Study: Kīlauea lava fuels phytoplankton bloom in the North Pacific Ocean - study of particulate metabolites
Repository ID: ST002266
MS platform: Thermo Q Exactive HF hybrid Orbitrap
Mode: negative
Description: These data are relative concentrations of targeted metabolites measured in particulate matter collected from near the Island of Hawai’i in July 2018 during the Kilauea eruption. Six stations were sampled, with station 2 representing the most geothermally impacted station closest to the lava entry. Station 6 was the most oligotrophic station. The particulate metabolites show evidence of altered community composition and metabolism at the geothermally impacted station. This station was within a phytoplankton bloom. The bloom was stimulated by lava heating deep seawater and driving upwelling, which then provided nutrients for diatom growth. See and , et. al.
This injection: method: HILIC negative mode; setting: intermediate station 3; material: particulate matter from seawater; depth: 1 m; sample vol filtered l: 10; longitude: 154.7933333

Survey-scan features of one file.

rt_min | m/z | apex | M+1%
14.42 | 212.835 | 9.5e4 | -
14.42 | 192.910 | 7.6e4 | -
14.46 | 61.115 | 3.9e5 | -
14.47 | 339.905 | 3.6e5 | -
14.47 | 226.054 | 2.4e5 | -
14.52 | 157.015 | 3.1e5 | -
14.63 | 78.918 | 3.6e5 | -
14.69 | 75.008 | 2.9e5 | -
14.72 | 95.975 | 3.7e5 | -
14.75 | 214.081 | 3.3e5 | -
14.78 | 194.229 | 2.7e5 | -
14.80 | 117.018 | 3.9e5 | -
14.81 | 237.883 | 1.7e5 | -
14.85 | 195.629 | 3.0e5 | -
14.86 | 213.073 | 3.3e5 | -
14.88 | 334.835 | 2.2e5 | -
14.92 | 96.924 | 3.1e5 | -
14.92 | 96.984 | 2.0e5 | -
14.94 | 226.054 | 3.2e5 | -
14.94 | 137.940 | 2.2e5 | -
14.96 | 60.957 | 2.2e5 | -
14.97 | 61.017 | 3.1e5 | -
14.97 | 96.910 | 2.8e5 | -
14.97 | 60.966 | 2.4e5 | -
14.99 | 143.107 | 2.4e5 | -
14.99 | 75.008 | 2.3e5 | -
15.00 | 227.786 | 3.7e5 | -
15.02 | 101.060 | 2.5e5 | -
15.04 | 60.947 | 1.5e5 | -
15.07 | 308.049 | 1.7e5 | -
15.07 | 154.913 | 1.2e5 | -
15.10 | 428.810 | 1.2e5 | -
15.12 | 138.937 | 1.6e5 | -
15.12 | 129.091 | 1.2e5 | -
15.13 | 61.036 | 1.5e5 | -
15.16 | 180.912 | 2.5e5 | -
15.21 | 532.769 | 1.2e5 | -
15.21 | 89.023 | 1.0e5 | -
15.23 | 96.977 | 3.7e5 | -
15.23 | 249.971 | 1.5e5 | -
15.23 | 549.748 | 8.0e4 | -
15.24 | 434.814 | 2.6e5 | -
15.28 | 550.744 | 1.4e5 | -
15.28 | 134.864 | 8.6e4 | -
15.29 | 314.876 | 1.1e5 | -
15.31 | 73.028 | 1.9e5 | -
15.31 | 97.009 | 1.2e5 | -
15.31 | 218.905 | 1.2e5 | -
15.31 | 436.811 | 1.1e5 | -
15.32 | 132.867 | 1.5e5 | -
15.34 | 548.747 | 2.7e5 | -
15.34 | 227.784 | 1.6e5 | -
15.34 | 92.049 | 1.5e5 | -
15.34 | 184.007 | 1.5e5 | -
15.36 | 564.725 | 2.1e5 | -
15.37 | 214.080 | 2.8e5 | -
15.37 | 60.947 | 1.9e5 | -
15.37 | 212.834 | 1.1e5 | -
15.37 | 98.024 | 1.0e5 | -
15.39 | 61.036 | 1.8e5 | -
15.41 | 98.966 | 2.7e5 | -
15.42 | 128.034 | 1.1e5 | -
15.44 | 336.859 | 1.3e5 | -
15.44 | 138.019 | 1.3e5 | -
15.45 | 98.966 | 2.9e5 | -
15.45 | 149.008 | 2.0e5 | -
15.45 | 105.935 | 1.4e5 | -
15.48 | 91.021 | 2.2e5 | -
15.48 | 461.771 | 1.0e5 | -
15.50 | 134.894 | 2.0e5 | -
15.50 | 60.967 | 1.8e5 | -
15.50 | 227.788 | 1.2e5 | -
15.50 | 103.039 | 8.4e4 | -
15.50 | 97.009 | 7.9e4 | -
15.50 | 156.926 | 6.5e4 | -
15.52 | 108.936 | 8.6e4 | -
15.53 | 61.008 | 8.8e4 | -
15.55 | 112.985 | 1.3e5 | -
15.55 | 228.070 | 1.1e5 | -
15.56 | 61.027 | 2.0e5 | -
15.56 | 61.009 | 1.3e5 | -
15.56 | 171.138 | 1.0e5 | -
15.58 | 141.001 | 1.5e5 | -
15.58 | 684.672 | 7.3e4 | -
15.60 | 466.757 | 1.9e5 | -
15.60 | 398.799 | 1.2e5 | -
15.61 | 550.743 | 1.2e5 | -
15.61 | 238.880 | 1.0e5 | -
15.61 | 84.008 | 7.5e4 | -
15.63 | 60.870 | 3.4e5 | -
15.63 | 195.931 | 1.1e5 | -
15.64 | 76.969 | 3.3e5 | -
15.64 | 109.040 | 1.7e5 | -
15.64 | 75.993 | 7.7e4 | -
15.66 | 108.936 | 1.1e5 | -
15.67 | 61.115 | 3.8e5 | -
15.67 | 61.002 | 3.5e5 | -
15.67 | 214.081 | 2.6e5 | -
15.67 | 227.786 | 1.4e5 | -
15.67 | 61.010 | 1.1e5 | -
15.67 | 115.003 | 8.9e4 | -
15.67 | 173.009 | 6.7e4 | -
15.69 | 341.827 | 2.1e5 | -
15.71 | 261.836 | 1.4e5 | -
15.71 | 452.788 | 8.0e4 | -
15.72 | 94.963 | 9.1e4 | -
15.74 | 76.990 | 1.4e5 | -
15.74 | 89.023 | 7.5e4 | -
15.75 | 277.842 | 7.7e4 | -
15.77 | 61.017 | 3.9e5 | -
15.77 | 60.967 | 2.4e5 | -
15.77 | 334.836 | 1.6e5 | -
15.77 | 194.891 | 1.2e5 | -
15.80 | 243.859 | 1.0e5 | -
15.82 | 260.840 | 2.4e5 | -
15.82 | 121.043 | 1.1e5 | -
15.82 | 401.801 | 9.2e4 | -
15.82 | 409.787 | 7.2e4 | -
15.82 | 586.705 | 6.6e4 | -
15.83 | 349.816 | 1.2e5 | -
15.83 | 342.825 | 1.1e5 | -
15.85 | 197.885 | 2.9e5 | -
15.85 | 333.838 | 1.6e5 | -
15.86 | 352.812 | 1.9e5 | -
15.86 | 129.055 | 8.5e4 | -
15.88 | 60.958 | 1.4e5 | -
15.88 | 212.834 | 8.0e4 | -
15.88 | 314.876 | 7.6e4 | -
15.90 | 461.771 | 9.3e4 | -
15.90 | 137.891 | 5.6e4 | -
15.91 | 96.976 | 1.5e5 | -
15.91 | 300.832 | 9.9e4 | -
15.91 | 132.899 | 9.1e4 | -
15.93 | 309.857 | 1.9e5 | -
15.93 | 308.856 | 1.3e5 | -
15.93 | 148.112 | 6.9e4 | -
15.94 | 397.806 | 1.6e5 | -
15.94 | 311.857 | 1.3e5 | -
15.94 | 109.040 | 1.2e5 | -
15.94 | 94.963 | 7.0e4 | -
15.94 | 180.882 | 6.5e4 | -
15.96 | 60.974 | 1.1e5 | -
15.96 | 336.847 | 7.6e4 | -
15.98 | 161.893 | 2.6e5 | -
15.98 | 214.081 | 2.2e5 | -
15.98 | 199.170 | 7.0e4 | -
15.99 | 320.807 | 3.7e5 | -
15.99 | 316.810 | 3.2e5 | -
15.99 | 240.850 | 3.1e5 | -
15.99 | 236.852 | 2.2e5 | -
15.99 | 244.853 | 1.9e5 | -
15.99 | 321.827 | 1.8e5 | -
15.99 | 324.826 | 9.9e4 | -
16.01 | 398.806 | 3.1e5 | -
16.01 | 164.895 | 3.0e5 | -
16.01 | 158.892 | 2.5e5 | -
16.01 | 321.809 | 2.3e5 | -
16.01 | 395.806 | 2.2e5 | -
16.01 | 338.796 | 1.4e5 | -
16.01 | 334.798 | 1.3e5 | -
16.01 | 235.871 | 7.9e4 | -
16.02 | 125.899 | 3.3e5 | -
16.02 | 319.808 | 3.2e5 | -
16.02 | 324.810 | 2.7e5 | -
16.02 | 239.851 | 2.6e5 | -
16.02 | 310.856 | 2.1e5 | -
16.02 | 392.807 | 1.9e5 | -
16.02 | 238.850 | 1.4e5 | -
16.02 | 315.829 | 1.2e5 | -
16.04 | 312.856 | 2.8e5 | -
16.04 | 396.805 | 2.7e5 | -
16.04 | 340.797 | 2.6e5 | -
16.04 | 60.967 | 2.3e5 | -
16.04 | 306.858 | 2.1e5 | -
16.04 | 241.851 | 1.6e5 | -
16.04 | 400.808 | 1.6e5 | -
16.04 | 61.036 | 1.6e5 | -
16.04 | 339.797 | 1.3e5 | -
16.04 | 61.010 | 1.3e5 | -
16.04 | 241.870 | 1.1e5 | -
16.06 | 61.027 | 1.9e5 | -
16.06 | 134.896 | 7.9e4 | -
16.07 | 135.894 | 1.6e5 | -
16.07 | 368.789 | 1.5e5 | -
16.07 | 337.797 | 1.4e5 | -
16.07 | 394.805 | 1.4e5 | -
16.07 | 292.843 | 1.2e5 | -
16.09 | 143.915 | 2.5e5 | -
16.09 | 294.831 | 1.3e5 | -
16.09 | 251.848 | 8.9e4 | -
16.10 | 60.957 | 2.1e5 | -
16.10 | 211.282 | 5.1e4 | -
16.12 | 237.125 | 1.6e5 | -
16.13 | 60.967 | 2.3e5 | -
16.13 | 386.034 | 1.3e5 | -
16.13 | 364.851 | 8.7e4 | -
16.13 | 89.023 | 8.2e4 | -
16.15 | 238.951 | 1.7e5 | -
16.15 | 61.010 | 9.4e4 | -
16.15 | 133.017 | 5.7e4 | -
16.17 | 94.963 | 7.6e4 | -
16.17 | 232.883 | 5.4e4 | -
16.18 | 139.974 | 2.3e5 | -
16.18 | 191.019 | 1.8e5 | -
16.18 | 227.786 | 1.2e5 | -
16.20 | 112.987 | 2.3e5 | -
16.20 | 103.039 | 7.9e4 | -
16.22 | 240.908 | 1.4e5 | -
16.23 | 214.081 | 2.0e5 | -
16.23 | 60.957 | 1.7e5 | -
16.23 | 199.170 | 7.9e4 | -
16.25 | 352.824 | 1.8e5 | -
16.27 | 118.926 | 1.4e5 | -
16.27 | 243.859 | 1.2e5 | -
16.27 | 232.881 | 6.5e4 | -
16.28 | 488.738 | 1.2e5 | -
16.28 | 300.832 | 1.1e5 | -
16.28 | 129.055 | 7.4e4 | -
16.30 | 107.035 | 2.2e5 | -
16.30 | 98.024 | 8.5e4 | -
16.31 | 136.939 | 3.5e5 | -
16.31 | 60.869 | 3.0e5 | -
16.31 | 109.040 | 1.2e5 | -
16.31 | 132.899 | 9.7e4 | -
16.31 | 218.894 | 6.3e4 | -
16.35 | 272.855 | 2.0e5 | -
16.35 | 216.854 | 1.8e5 | -
16.35 | 284.877 | 8.4e4 | -
16.35 | 353.811 | 6.6e4 | -
16.36 | 252.915 | 1.1e5 | -
16.36 | 390.771 | 9.2e4 | -
16.36 | 169.833 | 6.4e4 | -
16.38 | 61.027 | 2.0e5 | -
16.38 | 283.630 | 8.2e4 | -
16.40 | 284.268 | 1.0e5 | -
16.41 | 195.906 | 3.0e5 | -
16.41 | 60.967 | 1.9e5 | -
16.41 | 196.903 | 9.5e4 | -
16.41 | 333.839 | 9.4e4 | -
16.41 | 87.008 | 8.8e4 | -
16.41 | 232.882 | 8.1e4 | -
16.44 | 254.857 | 2.1e5 | -
16.44 | 288.832 | 1.8e5 | -
16.46 | 83.024 | 3.8e5 | -
16.46 | 109.040 | 3.5e5 | -
16.46 | 91.029 | 1.4e5 | -
16.46 | 227.782 | 1.1e5 | -
16.46 | 138.937 | 5.1e4 | -
16.48 | 137.891 | 1.0e5 | -
16.48 | 108.936 | 7.9e4 | -
16.49 | 60.974 | 1.2e5 | -
16.49 | 75.993 | 1.1e5 | -
16.51 | 316.891 | 1.8e5 | -
16.51 | 258.882 | 7.7e4 | -
16.51 | 268.899 | 6.8e4 | -
16.53 | 272.884 | 3.3e5 | -
16.53 | 332.838 | 6.8e4 | -
16.53 | 211.283 | 5.9e4 | -
16.54 | 284.877 | 7.0e4 | -
16.56 | 295.846 | 5.9e4 | -
16.58 | 273.884 | 6.8e4 | -
16.59 | 222.930 | 8.8e4 | -
16.59 | 328.825 | 6.0e4 | -
16.61 | 83.024 | 3.6e5 | -
16.61 | 109.040 | 3.0e5 | -
16.61 | 91.029 | 1.9e5 | -
16.61 | 92.024 | 1.1e5 | -
16.62 | 205.160 | 3.0e5 | -
16.62 | 114.933 | 2.8e5 | -
16.62 | 79.956 | 2.5e5 | -
16.62 | 314.829 | 8.0e4 | -
16.64 | 60.870 | 2.8e5 | -
16.64 | 228.070 | 9.9e4 | -
16.64 | 152.035 | 6.7e4 | -
16.66 | 156.996 | 1.1e5 | -
16.67 | 61.115 | 3.0e5 | -
16.67 | 60.948 | 1.8e5 | -
16.67 | 61.036 | 1.7e5 | -
16.67 | 60.975 | 1.0e5 | -
16.69 | 87.008 | 8.7e4 | -
16.72 | 60.967 | 1.9e5 | -
16.72 | 294.850 | 7.8e4 | -
16.72 | 157.012 | 5.3e4 | -
16.74 | 169.833 | 5.2e4 | -
16.77 | 243.859 | 1.0e5 | -
16.79 | 61.009 | 1.3e5 | -
16.79 | 84.008 | 7.0e4 | -
16.79 | 206.952 | 6.2e4 | -
16.80 | 328.825 | 7.6e4 | -
16.84 | 114.935 | 3.5e5 | -
16.84 | 60.967 | 2.0e5 | -
16.84 | 239.872 | 7.2e4 | -
16.85 | 107.035 | 2.7e5 | -
16.85 | 132.056 | 2.3e5 | -
16.85 | 91.029 | 1.1e5 | -
16.85 | 60.975 | 1.1e5 | -
16.85 | 390.771 | 7.7e4 | -
16.88 | 61.009 | 9.7e4 | -
16.88 | 134.864 | 7.1e4 | -
16.88 | 158.993 | 5.9e4 | -
16.92 | 251.848 | 8.3e4 | -
16.92 | 87.008 | 6.9e4 | -
16.93 | 184.938 | 8.5e4 | -
16.93 | 268.899 | 7.4e4 | -
16.95 | 137.940 | 3.0e5 | -
16.95 | 214.080 | 2.3e5 | -
16.95 | 132.867 | 9.2e4 | -
16.95 | 117.928 | 9.0e4 | -
16.95 | 336.847 | 6.7e4 | -
16.95 | 121.043 | 6.0e4 | -
16.95 | 169.123 | 5.0e4 | -
16.95 | 103.039 | 4.8e4 | -
16.97 | 109.040 | 3.5e5 | -
16.97 | 348.870 | 3.1e5 | -
16.97 | 61.002 | 2.7e5 | -
16.97 | 176.932 | 1.2e5 | -
16.97 | 238.879 | 1.1e5 | -
17.03 | 60.948 | 1.6e5 | -
17.03 | 61.036 | 1.2e5 | -
17.03 | 243.860 | 7.5e4 | -
17.06 | 125.899 | 3.4e5 | -
17.06 | 199.170 | 8.8e4 | -
17.06 | 218.945 | 7.4e4 | -
17.08 | 96.976 | 5.9e4 | -
17.10 | 103.039 | 5.3e4 | -
17.11 | 214.833 | 1.4e5 | -
17.11 | 98.024 | 1.0e5 | -
17.11 | 328.825 | 9.4e4 | -
17.13 | 284.268 | 8.6e4 | -
17.14 | 60.967 | 1.9e5 | -
17.14 | 108.936 | 8.6e4 | -
17.16 | 61.009 | 1.3e5 | -
17.16 | 212.905 | 5.2e4 | -
17.18 | 227.781 | 1.0e5 | -
17.18 | 268.899 | 7.1e4 | -
17.19 | 227.784 | 1.3e5 | -
17.21 | 61.027 | 1.6e5 | -
17.22 | 210.908 | 2.7e5 | -
17.22 | 212.835 | 8.7e4 | -
17.26 | 61.002 | 2.9e5 | -
17.29 | 61.010 | 1.2e5 | -
17.30 | 165.019 | 2.7e5 | -
17.30 | 60.967 | 1.6e5 | -
17.30 | 60.974 | 1.3e5 | -
17.30 | 312.847 | 9.9e4 | -
17.30 | 61.011 | 9.3e4 | -
17.32 | 109.941 | 8.7e4 | -
17.32 | 148.112 | 7.0e4 | -
17.34 | 196.885 | 8.8e4 | -
17.35 | 61.003 | 2.3e5 | -
17.35 | 121.029 | 2.1e5 | -
17.35 | 272.884 | 2.0e5 | -
17.37 | 195.905 | 2.5e5 | -
17.37 | 196.903 | 1.1e5 | -
17.37 | 87.008 | 8.0e4 | -
17.38 | 216.854 | 2.3e5 | -
17.38 | 316.891 | 1.9e5 | -
17.38 | 118.926 | 1.8e5 | -
17.38 | 294.831 | 7.8e4 | -
17.40 | 114.935 | 3.7e5 | -
17.40 | 114.933 | 3.5e5 | -
17.40 | 192.910 | 2.2e5 | -
17.40 | 89.023 | 9.3e4 | -
17.40 | 79.956 | 5.6e4 | -
17.42 | 143.915 | 2.3e5 | -
17.42 | 171.138 | 1.0e5 | -
17.42 | 227.782 | 9.9e4 | -
17.42 | 217.854 | 7.5e4 | -
17.42 | 294.850 | 6.7e4 | -
17.43 | 60.947 | 1.9e5 | -
17.43 | 135.894 | 1.9e5 | -
17.43 | 85.028 | 6.8e4 | -
17.45 | 64.000 | 8.9e4 | -
17.45 | 132.899 | 6.7e4 | -
17.48 | 292.858 | 1.4e5 | -
17.48 | 60.978 | 1.2e5 | -
17.48 | 250.901 | 7.6e4 | -
17.48 | 156.996 | 5.7e4 | -
17.50 | 215.074 | 3.1e5 | -
17.50 | 210.059 | 2.3e5 | -
17.50 | 60.967 | 2.0e5 | -
17.51 | 115.075 | 3.2e5 | -
17.51 | 61.027 | 1.9e5 | -
17.51 | 227.785 | 1.3e5 | -
17.53 | 211.282 | 6.3e4 | -
17.54 | 60.957 | 2.1e5 | -
17.54 | 60.974 | 1.1e5 | -
17.54 | 152.035 | 7.2e4 | -
17.56 | 107.035 | 2.5e5 | -
17.56 | 61.010 | 1.1e5 | -
17.59 | 84.008 | 8.4e4 | -
17.61 | 109.941 | 8.5e4 | -
17.61 | 212.872 | 5.7e4 | -
17.61 | 172.957 | 4.6e4 | -
17.62 | 60.870 | 3.6e5 | -
17.62 | 157.012 | 6.1e4 | -
17.62 | 133.017 | 5.7e4 | -
17.64 | 226.886 | 2.6e5 | -
17.64 | 238.879 | 7.7e4 | -
17.64 | 276.880 | 7.0e4 | -
